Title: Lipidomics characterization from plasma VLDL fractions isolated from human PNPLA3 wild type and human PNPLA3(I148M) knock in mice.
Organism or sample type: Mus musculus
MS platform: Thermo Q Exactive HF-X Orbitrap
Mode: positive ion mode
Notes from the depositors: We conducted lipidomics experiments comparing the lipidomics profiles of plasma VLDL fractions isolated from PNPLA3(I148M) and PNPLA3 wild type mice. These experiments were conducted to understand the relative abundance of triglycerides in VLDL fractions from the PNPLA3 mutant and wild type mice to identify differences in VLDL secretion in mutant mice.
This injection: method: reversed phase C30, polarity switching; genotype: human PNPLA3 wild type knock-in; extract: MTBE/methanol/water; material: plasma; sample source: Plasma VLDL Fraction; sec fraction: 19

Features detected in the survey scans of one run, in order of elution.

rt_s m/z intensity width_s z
732 295.1877 2.4e5 20 -
733 294.1547 2.5e5 35 -
733 253.1273 2.4e5 30 -
734 202.1437 2.3e5 9 -
734 547.5203 2.2e5 20 -
735 798.7202 6.5e5 58 -
735 508.5817 6.5e5 7 1
735 710.7144 3.2e5 6 -
735 331.1723 2.9e5 113 -
735 253.2021 2.8e5 149 -
735 269.1720 2.7e5 124 -
735 548.5246 2.6e5 20 -
735 1070.7555 2.5e5 11 -
736 224.8673 3.1e5 13 -
736 288.9217 2.9e5 41 -
736 1392.2236 2.9e5 39 -
736 331.1125 2.3e5 9 -
737 241.1293 2.3e5 5 -
737 1370.0540 8.4e5 74 -
737 457.2770 3.1e5 15 -
737 861.7679 2.8e5 7 -
737 707.5339 2.4e5 18 -
737 297.1217 2.4e5 120 -
737 497.4243 2.3e5 6 -
737 344.0470 2.3e5 10 -
738 754.7223 3.9e5 67 -
738 1393.2273 3.5e5 13 -
738 1373.2589 2.3e5 9 -
739 293.2333 4.8e5 204 -
739 201.6379 4.3e5 13 -
739 1000.8733 4.2e5 46 -
739 810.5821 3.2e5 10 -
739 232.1121 2.4e5 189 -
740 277.1280 3.1e5 132 -
740 1350.0835 3.0e5 34 1
740 601.4718 2.5e5 7 -
740 317.1567 2.3e5 7 -
742 775.6943 9.9e5 134 -
742 744.7023 5.1e5 11 -
742 998.2903 2.7e5 5 -
